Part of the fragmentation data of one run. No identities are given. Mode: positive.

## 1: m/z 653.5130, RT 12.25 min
(337.101 100)
(338.108 23)
(369.239 17)
(653.512 12)
(370.241 5)
(340.113 4)
(123.118 4)
(373.234 4)
(371.263 4)
(167.106 3)
(215.180 3)
(651.485 3)
(115.077 3)
(651.541 3)
(339.111 3)
(87.042 3)
(341.163 2)
(189.160 2)
(398.270 2)
(255.206 2)
(322.205 2)
(93.072 2)
(438.766 2)
(395.249 2)
(341.207 2)
(215.145 2)
(471.960 2)
(357.187 2)

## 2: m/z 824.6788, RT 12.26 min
(255.230 100)
(779.573 17)
(824.682 17)
(256.236 14)
(822.628 8)
(822.928 7)
(780.595 7)
(369.004 7)
(197.134 6)
(525.338 6)
(322.205 6)
(227.159 6)
(626.446 6)
(822.576 6)
(526.496 6)
(304.896 5)
(167.142 5)
(317.181 5)
(165.091 5)
(223.195 5)
(508.367 5)
(176.122 5)
(257.243 5)
(389.270 5)
(99.081 5)
(315.284 5)
(473.430 5)
(233.152 4)

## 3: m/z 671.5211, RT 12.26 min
(387.250 100)
(671.518 58)
(669.511 19)
(359.221 18)
(667.778 17)
(668.462 17)
(602.521 16)
(227.141 15)
(385.229 14)
(668.796 13)
(388.254 11)
(389.223 11)
(668.126 10)
(669.464 10)
(648.432 9)
(345.203 8)
(386.236 7)
(235.129 7)
(556.434 6)
(603.516 6)
(167.106 6)
(124.088 6)
(165.130 6)
(229.159 5)
(424.045 5)
(375.253 5)
(194.096 5)
(199.144 5)

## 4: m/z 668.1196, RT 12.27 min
(668.118 100)
(621.423 89)
(325.197 78)
(175.136 75)
(665.535 62)
(365.135 61)
(602.508 58)
(117.091 53)
(115.077 51)
(505.332 49)
(387.239 46)
(447.296 46)
(563.373 42)
(506.338 40)
(226.952 39)
(467.315 39)
(291.215 39)
(511.407 38)
(157.123 36)
(438.288 36)
(666.528 35)
(251.182 32)
(351.726 32)
(437.266 32)
(496.841 31)
(445.273 31)
(233.181 31)
(281.139 31)

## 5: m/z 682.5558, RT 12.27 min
(365.135 100)
(337.098 59)
(366.136 57)
(397.270 25)
(679.545 17)
(207.136 17)
(338.101 17)
(680.539 10)
(398.269 8)
(403.231 7)
(385.226 7)
(369.234 7)
(327.232 7)
(368.146 7)
(399.216 7)
(151.112 7)
(387.259 6)
(679.500 6)
(133.097 6)
(145.100 6)
(680.723 6)
(201.137 6)
(227.139 5)
(511.410 5)
(547.260 5)
(584.907 5)
(493.651 5)
(264.253 5)

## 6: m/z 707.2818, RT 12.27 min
(365.133 100)
(366.141 34)
(309.285 14)
(226.956 12)
(183.102 8)
(251.164 8)
(704.585 8)
(705.554 7)
(705.623 7)
(171.113 7)
(361.233 7)
(705.512 7)
(704.539 6)
(117.090 6)
(412.273 6)
(155.104 6)
(199.091 6)
(391.938 6)
(81.067 6)
(429.087 6)
(245.197 5)
(337.095 5)
(302.203 5)
(397.262 5)
(223.202 5)
(327.077 5)
(385.231 5)
(371.311 5)

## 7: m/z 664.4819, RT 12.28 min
(175.133 100)
(233.174 56)
(389.251 47)
(447.287 44)
(117.089 44)
(621.411 43)
(291.217 33)
(267.155 33)
(505.329 30)
(563.368 29)
(186.122 26)
(506.332 26)
(302.205 25)
(438.286 25)
(115.075 25)
(496.328 24)
(445.275 22)
(215.145 22)
(157.124 20)
(448.298 20)
(325.196 18)
(380.248 17)
(365.137 16)
(408.252 15)
(503.317 15)
(487.326 14)
(207.129 14)
(564.379 14)

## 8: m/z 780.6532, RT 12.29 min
(255.230 100)
(256.234 25)
(780.657 14)
(283.257 5)
(777.613 4)
(777.573 3)
(239.158 3)
(121.103 3)
(411.283 3)
(177.112 3)
(283.188 3)
(205.131 3)
(414.349 3)
(166.130 3)
(498.323 3)
(778.584 2)
(355.051 2)
(123.119 2)
(349.194 2)
(167.064 2)
(239.242 2)
(560.362 2)
(148.086 2)
(421.375 2)
(713.542 2)
(147.174 2)
(713.453 2)
(162.995 2)

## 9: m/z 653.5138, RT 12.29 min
(337.104 100)
(369.238 31)
(338.108 28)
(653.519 22)
(370.242 8)
(339.106 6)
(283.263 5)
(135.117 5)
(157.102 4)
(343.224 4)
(373.227 4)
(371.253 4)
(137.133 4)
(651.505 3)
(117.096 3)
(319.231 3)
(367.232 3)
(133.096 3)
(298.980 3)
(321.236 3)
(161.101 3)
(233.029 3)
(525.353 3)
(221.132 3)
(419.000 3)
(591.383 3)
(87.044 3)
(397.289 3)

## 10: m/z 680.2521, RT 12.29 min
(365.134 100)
(337.103 46)
(366.138 29)
(338.108 16)
(397.268 13)
(367.140 6)
(369.239 5)
(676.503 5)
(553.351 5)
(395.254 4)
(151.113 4)
(677.521 3)
(466.804 3)
(124.088 3)
(677.477 3)
(105.037 3)
(163.072 3)
(175.128 3)
(257.253 3)
(613.463 3)
(554.377 3)
(167.107 2)
(399.191 2)
(342.208 2)
(613.402 2)
(339.102 2)
(133.065 2)
(107.090 2)

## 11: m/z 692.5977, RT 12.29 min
(255.231 100)
(159.114 8)
(256.237 8)
(435.307 8)
(667.787 8)
(411.290 7)
(689.505 7)
(435.277 7)
(690.518 7)
(125.131 6)
(223.155 6)
(226.948 6)
(133.079 6)
(111.082 6)
(525.848 6)
(365.141 5)
(205.159 5)
(513.011 5)
(177.124 5)
(167.068 5)
(218.914 5)
(554.870 5)
(385.211 5)
(667.463 5)
(260.246 5)
(668.127 5)
(248.139 5)
(205.118 5)

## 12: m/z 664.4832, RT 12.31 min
(233.174 100)
(175.133 98)
(505.330 97)
(447.294 74)
(389.249 71)
(563.376 69)
(621.418 64)
(291.218 54)
(157.121 50)
(186.122 49)
(448.299 43)
(564.386 40)
(438.290 38)
(409.266 38)
(115.074 37)
(467.307 37)
(117.090 32)
(525.358 31)
(331.205 30)
(554.370 28)
(87.044 28)
(503.317 27)
(622.416 25)
(496.324 23)
(485.367 22)
(185.115 22)
(380.242 22)
(313.199 21)

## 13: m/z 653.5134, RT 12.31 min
(337.102 100)
(369.239 28)
(653.515 21)
(338.109 12)
(370.246 8)
(339.108 3)
(587.412 3)
(467.801 3)
(651.606 3)
(175.131 2)
(651.524 2)
(128.954 2)
(174.142 2)
(506.347 2)
(467.907 2)
(651.485 2)
(496.820 2)
(179.175 2)
(181.098 2)
(469.362 2)
(500.385 2)
(182.125 2)
(379.918 2)
(149.138 2)
(249.151 2)
(340.125 2)
(337.219 2)
(153.131 2)

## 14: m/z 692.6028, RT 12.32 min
(255.231 100)
(256.233 15)
(668.122 14)
(689.534 13)
(383.217 11)
(411.241 10)
(467.305 10)
(226.955 9)
(175.131 8)
(420.873 8)
(667.446 8)
(438.791 8)
(512.679 8)
(496.343 7)
(690.518 6)
(133.087 6)
(692.594 6)
(283.279 6)
(439.324 6)
(408.362 6)
(187.153 5)
(435.290 5)
(165.132 5)
(203.154 5)
(496.830 5)
(171.125 5)
(370.287 5)
(129.051 5)

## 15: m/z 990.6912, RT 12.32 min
(987.709 100)
(987.213 83)
(990.685 76)
(988.691 57)
(988.217 49)
(175.132 29)
(244.163 24)
(737.516 23)
(563.373 22)
(233.177 22)
(235.159 20)
(302.703 19)
(115.076 18)
(302.209 18)
(273.182 18)
(795.552 17)
(117.092 17)
(476.329 16)
(853.581 16)
(447.304 16)
(986.699 16)
(264.177 15)
(389.259 14)
(157.125 13)
(186.130 13)
(545.362 13)
(387.241 12)
(679.452 12)

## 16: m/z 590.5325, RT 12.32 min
(283.263 100)
(227.204 28)
(121.100 17)
(587.471 10)
(284.268 10)
(131.085 8)
(199.151 8)
(161.126 8)
(190.925 8)
(533.027 6)
(190.023 6)
(280.206 6)
(277.105 6)
(312.955 6)
(365.145 6)
(159.120 5)
(587.543 5)
(337.951 5)

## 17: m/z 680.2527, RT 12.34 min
(365.133 100)
(337.105 44)
(366.136 27)
(338.106 11)
(208.141 5)
(207.136 5)
(676.522 5)
(255.234 5)
(283.258 4)
(397.271 4)
(284.261 3)
(447.286 3)
(345.243 3)
(677.521 3)
(367.146 3)
(395.259 3)
(86.094 2)
(187.092 2)
(327.296 2)
(337.305 2)
(175.109 2)
(678.488 2)
(496.318 2)
(109.069 2)
(371.287 2)
(151.114 2)
(625.457 2)
(125.065 2)

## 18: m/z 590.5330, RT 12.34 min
(283.264 100)
(227.197 21)
(249.977 12)
(303.192 10)
(363.140 9)
(175.137 9)
(588.548 9)
(123.119 8)
(587.543 8)
(311.246 8)
(226.950 7)
(285.266 7)
(111.069 6)
(195.129 6)
(310.301 6)
(265.178 6)
(233.150 5)
(277.172 5)
(337.109 5)
(322.134 5)
(164.914 5)

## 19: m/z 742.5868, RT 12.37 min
(742.588 100)
(739.581 28)
(603.511 16)
(739.532 15)
(740.539 12)
(308.274 12)
(173.130 11)
(233.012 10)
(484.357 10)
(428.259 10)
(307.260 10)
(163.146 10)
(294.931 10)
(317.215 10)
(135.117 9)
(125.094 9)
(250.117 9)
(203.204 9)
(159.036 8)
(244.143 8)
(404.931 8)
(740.604 8)
(694.520 8)
(726.628 8)
(151.111 8)
(171.120 8)
(123.076 8)
(256.221 8)

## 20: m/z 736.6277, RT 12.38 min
(255.231 100)
(256.232 40)
(736.631 10)
(453.294 9)
(734.607 8)
(226.952 7)
(733.626 7)
(113.132 6)
(283.259 5)
(717.582 4)
(733.582 4)
(451.287 4)
(455.277 3)
(177.110 3)
(337.108 3)
(710.549 3)
(257.232 3)
(453.253 3)
(109.064 3)
(327.134 3)
(455.333 3)
(205.162 3)
(184.071 3)
(311.274 3)
(445.328 3)
(450.270 3)
(206.083 3)
(229.155 3)

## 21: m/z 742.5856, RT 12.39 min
(742.583 100)
(255.226 28)
(739.598 26)
(307.265 23)
(226.949 16)
(739.545 15)
(738.746 15)
(256.238 12)
(177.125 12)
(159.123 12)
(147.114 11)
(346.203 11)
(395.379 11)
(241.163 11)
(373.300 11)
(626.641 11)
(271.218 11)
(383.383 10)
(336.930 10)
(462.294 10)
(667.523 10)
(428.280 10)
(215.063 10)
(738.660 9)
(636.079 9)
(91.059 9)
(189.107 9)
(233.219 9)

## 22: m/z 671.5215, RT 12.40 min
(387.249 100)
(671.521 81)
(668.123 32)
(388.253 29)
(667.786 27)
(668.457 17)
(667.448 9)
(668.786 9)
(669.135 7)
(389.235 6)
(669.518 6)
(668.586 5)
(389.268 5)
(668.537 4)
(366.144 4)
(505.343 4)
(243.133 4)
(333.163 4)
(385.238 4)
(652.583 3)
(613.480 3)
(359.218 3)
(641.436 3)
(97.104 3)
(602.507 3)
(147.098 3)
(85.063 3)
(351.344 3)

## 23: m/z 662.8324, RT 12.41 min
(175.132 100)
(117.092 87)
(233.172 73)
(563.372 71)
(447.290 71)
(389.252 65)
(505.327 59)
(621.417 49)
(215.145 36)
(380.243 33)
(186.125 33)
(244.167 30)
(564.373 30)
(157.121 29)
(291.219 27)
(467.309 26)
(331.203 26)
(313.197 24)
(302.209 24)
(409.768 23)
(622.426 23)
(251.185 22)
(115.079 22)
(425.308 20)
(448.297 20)
(87.045 19)
(438.281 18)
(503.317 18)

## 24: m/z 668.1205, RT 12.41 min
(447.291 100)
(505.335 85)
(175.132 82)
(668.120 75)
(389.248 68)
(409.264 62)
(554.368 57)
(621.418 56)
(438.287 47)
(117.089 46)
(233.174 43)
(215.144 42)
(563.370 36)
(331.208 35)
(409.767 35)
(234.176 34)
(380.243 34)
(467.306 33)
(244.162 33)
(342.216 32)
(273.182 31)
(496.325 31)
(467.810 29)
(371.241 28)
(622.421 25)
(525.347 24)
(186.124 24)
(313.195 24)

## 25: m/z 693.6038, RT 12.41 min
(255.230 100)
(256.233 26)
(693.607 14)
(667.786 13)
(435.294 8)
(283.258 7)
(145.098 6)
(226.955 6)
(383.235 6)
(413.262 6)
(131.084 6)
(622.535 6)
(691.552 6)
(668.120 5)
(473.965 5)
(331.209 4)
(675.606 4)
(525.362 4)
(691.459 4)
(257.246 4)
(409.267 4)
(225.164 4)
(639.721 4)
(149.092 4)
(153.084 4)
(157.115 4)
(352.902 3)
(691.790 3)

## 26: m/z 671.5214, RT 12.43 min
(387.250 100)
(671.517 84)
(668.455 34)
(667.783 34)
(668.119 22)
(388.253 19)
(668.804 14)
(117.090 5)
(389.254 5)
(555.440 5)
(667.449 5)
(262.246 5)
(669.498 5)
(403.242 4)
(613.485 4)
(226.957 3)
(119.083 3)
(556.441 3)
(215.141 3)
(263.121 3)
(93.029 3)
(184.889 3)
(663.460 3)
(359.240 3)
(283.165 3)
(648.803 3)
(577.532 3)
(365.329 3)

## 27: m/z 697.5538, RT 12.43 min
(697.556 100)
(383.222 18)
(695.531 12)
(283.260 11)
(694.532 9)
(387.247 9)
(151.112 8)
(627.426 8)
(218.918 7)
(411.247 7)
(256.237 7)
(255.238 7)
(695.591 7)
(389.230 6)
(388.251 6)
(226.946 6)
(297.168 5)
(401.242 5)
(413.291 5)
(385.241 5)
(415.282 4)
(387.216 4)
(694.600 4)
(525.860 4)
(157.096 4)
(308.270 4)
(227.140 4)
(367.005 4)

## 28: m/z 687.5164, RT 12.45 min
(403.239 100)
(687.511 51)
(667.796 28)
(685.500 24)
(667.458 18)
(404.244 14)
(666.640 12)
(668.124 11)
(373.200 11)
(287.172 11)
(684.576 10)
(231.098 10)
(668.816 10)
(461.337 9)
(503.409 9)
(668.402 9)
(235.211 9)
(251.946 9)
(259.169 8)
(387.232 8)
(684.515 8)
(255.223 8)
(203.136 8)
(389.215 8)
(669.129 8)
(622.528 8)
(401.264 8)
(573.426 8)

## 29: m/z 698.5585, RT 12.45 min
(698.558 100)
(695.533 31)
(696.536 25)
(307.262 25)
(560.495 20)
(583.915 19)
(387.252 18)
(283.266 15)
(388.258 12)
(175.147 12)
(144.084 11)
(383.231 11)
(411.256 11)
(627.440 11)
(413.271 10)
(511.405 10)
(317.223 10)
(666.766 10)
(295.259 10)
(91.083 9)
(373.249 9)
(196.108 9)
(180.110 9)
(561.354 9)
(151.113 9)
(387.378 8)
(147.062 8)
(401.231 8)

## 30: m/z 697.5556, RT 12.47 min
(697.556 100)
(695.521 17)
(627.432 8)
(255.232 8)
(560.491 6)
(256.234 6)
(135.118 5)
(387.249 5)
(554.378 5)
(560.527 4)
(383.216 4)
(694.536 4)
(415.292 4)
(628.415 4)
(403.253 4)
(446.233 4)
(411.259 4)
(440.373 4)
(695.627 4)
(163.147 4)
(299.027 4)
(384.231 4)
(532.022 4)
(563.445 4)
(291.189 4)
(133.085 4)
(192.115 4)
(389.225 3)

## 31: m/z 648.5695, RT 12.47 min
(337.104 100)
(255.230 58)
(256.233 10)
(338.105 9)
(167.107 5)
(646.523 5)
(123.115 4)
(203.175 4)
(648.562 4)
(645.504 4)
(97.066 3)
(379.233 3)
(151.097 3)
(217.085 3)
(340.196 3)
(255.192 3)
(337.038 3)
(90.977 3)
(633.448 3)
(121.100 2)
(213.174 2)
(184.893 2)
(337.150 2)
(506.352 2)
(233.177 2)
(322.236 2)
(120.093 2)
(125.145 2)

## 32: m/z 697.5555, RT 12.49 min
(697.560 100)
(560.503 10)
(307.260 7)
(695.537 7)
(385.235 5)
(561.504 5)
(357.200 4)
(257.236 4)
(694.584 4)
(255.232 4)
(411.249 3)
(413.261 3)
(694.471 3)
(182.109 3)
(412.252 3)
(107.084 3)
(181.090 3)
(148.938 3)
(447.295 3)
(227.958 3)
(285.213 3)
(295.197 3)
(387.249 3)
(217.156 2)
(235.198 2)
(99.078 2)
(322.183 2)
(395.306 2)

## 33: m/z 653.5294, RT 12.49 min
(337.104 100)
(653.530 53)
(338.107 32)
(369.238 18)
(371.255 11)
(651.512 8)
(370.248 7)
(367.221 5)
(339.107 5)
(329.205 5)
(121.108 4)
(199.153 4)
(159.115 4)
(372.261 4)
(213.171 4)
(283.265 4)
(95.084 3)
(285.236 3)
(245.142 3)
(496.320 3)
(317.171 3)
(452.298 3)
(157.103 3)
(554.375 3)
(119.081 2)
(239.170 2)
(263.959 2)
(148.109 2)

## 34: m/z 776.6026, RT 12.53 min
(255.231 100)
(776.609 65)
(339.326 18)
(706.631 14)
(773.555 12)
(256.952 12)
(251.164 10)
(267.169 10)
(273.188 10)
(195.123 9)
(708.638 9)
(774.592 9)
(133.089 9)
(158.967 8)
(322.248 8)
(135.114 8)
(344.866 8)
(281.250 8)
(549.025 8)
(707.649 8)
(421.397 8)
(143.085 7)
(283.267 7)
(299.979 7)
(489.353 7)
(495.337 7)
(205.086 7)
(215.190 7)

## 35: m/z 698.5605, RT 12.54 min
(698.559 100)
(560.497 36)
(307.262 16)
(413.275 14)
(226.951 14)
(319.188 11)
(267.152 11)
(695.534 11)
(561.514 10)
(696.534 10)
(387.243 7)
(383.228 6)
(187.111 6)
(695.205 6)
(208.138 6)
(109.112 6)
(161.132 6)
(359.176 5)
(439.114 5)
(289.122 5)
(323.188 5)
(169.121 5)
(353.294 5)
(363.259 5)
(560.657 5)
(555.445 5)
(189.164 4)
(337.099 4)

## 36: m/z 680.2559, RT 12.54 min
(365.133 100)
(337.103 35)
(366.134 23)
(338.105 13)
(367.141 6)
(395.253 5)
(438.280 5)
(552.327 3)
(607.390 3)
(447.285 3)
(619.410 3)
(677.515 3)
(591.058 2)
(157.127 2)
(369.240 2)
(495.257 2)
(609.769 2)
(173.134 2)
(184.883 2)
(447.238 2)
(244.092 2)
(611.399 2)
(157.075 2)
(543.387 2)
(439.289 2)
(147.011 2)
(385.248 2)
(563.361 2)

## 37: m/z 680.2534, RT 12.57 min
(365.134 100)
(337.103 42)
(366.140 25)
(395.246 10)
(607.383 9)
(338.105 7)
(367.143 7)
(551.322 5)
(495.264 4)
(339.106 4)
(399.292 4)
(552.334 4)
(663.440 4)
(283.259 3)
(553.339 3)
(677.612 3)
(408.258 3)
(445.283 3)
(621.410 3)
(406.278 3)
(282.306 3)
(207.140 2)
(413.311 2)
(195.103 2)
(664.478 2)
(677.140 2)
(526.347 2)
(237.080 2)

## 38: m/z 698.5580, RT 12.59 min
(698.558 100)
(560.493 25)
(695.520 22)
(283.262 19)
(197.131 13)
(696.538 12)
(307.258 11)
(413.260 10)
(255.235 10)
(441.294 7)
(371.247 7)
(403.257 7)
(285.272 7)
(301.189 7)
(635.490 6)
(188.023 6)
(226.954 6)
(460.343 6)
(430.263 6)
(232.215 6)
(313.207 6)
(695.980 6)
(411.236 6)
(309.279 5)
(341.191 5)
(616.547 5)
(287.125 5)
(355.305 5)

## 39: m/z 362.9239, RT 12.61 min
(158.964 100)
(163.074 87)
(105.032 70)
(361.227 30)
(90.977 26)
(105.076 19)
(243.097 14)
(164.079 14)
(289.216 11)
(148.006 11)
(163.124 10)
(324.065 10)
(106.038 10)
(162.975 10)
(163.167 9)

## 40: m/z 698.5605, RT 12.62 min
(698.564 100)
(696.538 18)
(695.508 15)
(560.500 11)
(151.111 11)
(226.949 9)
(403.248 9)
(307.261 9)
(668.157 8)
(627.484 8)
(389.221 8)
(151.151 7)
(289.103 7)
(175.132 7)
(283.272 7)
(197.005 6)
(202.137 6)
(628.500 6)
(227.947 6)
(221.152 6)
(411.311 6)
(279.173 6)
(312.293 6)
(371.210 6)
(341.204 6)
(137.094 6)
(337.282 6)
(379.255 6)

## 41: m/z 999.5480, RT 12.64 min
(337.103 100)
(338.105 27)
(685.442 13)
(686.432 7)
(997.716 6)
(523.363 4)
(277.180 4)
(216.918 3)
(226.950 3)
(339.106 3)
(149.139 3)
(381.272 3)
(996.804 3)
(792.608 3)
(679.539 3)
(853.611 3)
(407.365 3)
(200.123 3)
(87.974 3)
(295.262 3)
(683.845 3)
(225.107 2)
(469.260 2)
(818.257 2)
(215.142 2)
(855.509 2)
(125.084 2)
(357.065 2)

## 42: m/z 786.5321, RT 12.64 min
(124.086 100)
(307.267 27)
(783.591 15)
(184.072 12)
(784.589 10)
(94.069 10)
(308.268 9)
(784.558 7)
(217.194 6)
(245.240 6)
(280.029 6)
(587.452 6)
(185.079 6)
(620.421 6)
(415.065 6)
(718.648 6)
(262.222 5)
(742.511 5)
(123.077 5)
(227.187 5)
(215.170 5)
(317.234 5)
(337.110 5)
(241.149 5)
(351.284 5)
(301.163 4)
(603.602 4)
(439.335 4)

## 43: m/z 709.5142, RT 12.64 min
(365.135 100)
(551.324 51)
(607.386 50)
(664.454 47)
(608.399 47)
(663.450 38)
(639.500 34)
(495.274 34)
(401.233 31)
(366.142 26)
(552.339 22)
(361.234 16)
(222.132 14)
(427.276 14)
(379.248 13)
(298.975 13)
(552.293 12)
(367.147 12)
(409.270 11)
(706.569 10)
(147.116 10)
(401.099 10)
(495.356 10)
(707.479 10)
(439.175 9)
(254.863 9)
(337.104 9)
(183.104 9)

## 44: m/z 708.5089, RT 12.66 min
(365.136 100)
(607.385 76)
(551.329 63)
(663.447 47)
(495.267 33)
(366.137 27)
(552.337 23)
(608.392 21)
(665.453 14)
(496.274 13)
(706.583 12)
(297.170 12)
(553.326 11)
(705.549 11)
(639.487 11)
(427.282 10)
(640.503 10)
(664.456 10)
(233.027 9)
(496.336 8)
(609.394 8)
(223.134 8)
(584.052 7)
(297.220 7)
(428.299 7)
(158.967 7)
(395.254 7)
(438.291 7)

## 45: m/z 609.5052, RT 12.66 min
(609.503 100)
(327.227 19)
(107.085 9)
(512.410 8)
(328.238 8)
(325.212 8)
(255.230 6)
(607.480 6)
(607.425 5)
(175.115 5)
(551.447 5)
(337.093 5)
(327.198 4)
(511.406 4)
(166.131 4)
(155.104 4)
(281.244 4)
(152.118 4)
(310.321 4)
(337.118 3)
(109.099 3)
(305.241 3)
(183.213 3)
(225.190 3)
(338.104 3)
(296.086 3)
(299.139 3)
(309.192 3)

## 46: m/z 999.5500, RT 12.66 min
(337.103 100)
(338.106 18)
(685.435 12)
(686.435 6)
(339.111 3)
(687.442 2)
(996.735 2)
(215.171 2)
(335.216 2)
(190.022 2)
(997.705 1)
(355.062 1)
(685.500 1)
(333.202 1)
(830.594 1)
(99.071 1)
(997.118 1)
(997.760 1)
(413.371 1)
(793.610 1)
(175.131 1)
(428.280 1)
(857.713 1)
(312.299 1)

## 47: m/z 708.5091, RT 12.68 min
(607.388 100)
(663.449 85)
(551.326 79)
(365.134 58)
(495.267 49)
(608.391 39)
(552.328 28)
(664.451 24)
(496.269 20)
(366.135 18)
(705.561 17)
(639.497 16)
(706.576 12)
(665.461 9)
(279.161 9)
(640.489 9)
(705.469 8)
(686.806 8)
(708.519 7)
(367.133 6)
(297.179 6)
(379.989 6)
(609.410 5)
(298.178 5)
(226.948 5)
(553.327 5)
(119.091 5)
(219.181 5)

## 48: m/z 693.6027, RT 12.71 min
(255.230 100)
(667.786 10)
(256.239 9)
(411.280 7)
(690.572 6)
(438.306 6)
(437.306 5)
(119.084 5)
(395.257 4)
(283.261 4)
(226.949 3)
(337.106 3)
(199.146 3)
(177.109 3)
(427.288 3)
(151.106 3)
(496.320 3)
(309.276 3)
(90.977 3)
(627.435 3)
(208.134 3)
(609.466 3)
(219.062 3)
(607.387 3)
(667.841 3)
(680.728 3)
(691.542 3)
(529.455 3)

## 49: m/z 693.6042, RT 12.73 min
(255.232 100)
(256.232 11)
(218.921 9)
(127.073 8)
(668.126 8)
(117.091 8)
(226.955 8)
(147.115 7)
(438.307 6)
(93.068 6)
(409.277 5)
(177.111 5)
(247.175 5)
(583.402 5)
(627.422 5)
(552.370 5)
(199.103 5)
(205.124 5)
(113.132 5)
(322.138 5)
(447.300 5)
(612.883 4)
(283.266 4)
(321.269 4)
(465.385 4)
(175.130 4)
(213.126 4)
(342.230 4)

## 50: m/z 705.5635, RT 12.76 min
(365.134 100)
(607.389 52)
(705.558 38)
(663.445 34)
(366.139 31)
(226.951 27)
(551.329 27)
(495.269 19)
(703.534 15)
(158.964 13)
(608.388 12)
(439.203 10)
(685.436 10)
(552.328 9)
(297.171 9)
(389.228 8)
(639.503 8)
(607.509 8)
(430.917 7)
(298.973 7)
(686.449 7)
(227.805 7)
(337.098 7)
(277.170 7)
(496.271 7)
(395.381 6)
(702.425 6)
(133.085 6)

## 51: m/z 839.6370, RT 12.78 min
(839.644 100)
(837.624 62)
(233.173 33)
(706.635 27)
(178.121 26)
(175.131 25)
(680.605 24)
(273.189 21)
(447.290 21)
(290.878 21)
(498.905 21)
(621.441 19)
(226.950 17)
(835.727 17)
(349.262 16)
(795.547 16)
(235.295 16)
(583.400 16)
(382.278 16)
(342.894 15)
(213.164 15)
(215.188 15)
(195.148 14)
(158.121 14)
(362.951 14)
(99.046 13)
(117.091 13)
(658.492 13)

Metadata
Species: Homo sapiens
Instrument: maXis
Study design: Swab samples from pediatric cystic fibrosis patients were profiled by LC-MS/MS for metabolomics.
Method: maXis LC-MS/MS
Clinical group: pediatric cystic fibrosis
Title: Pediatric CF samples
Tags: Cystic fibrosis, pediatric
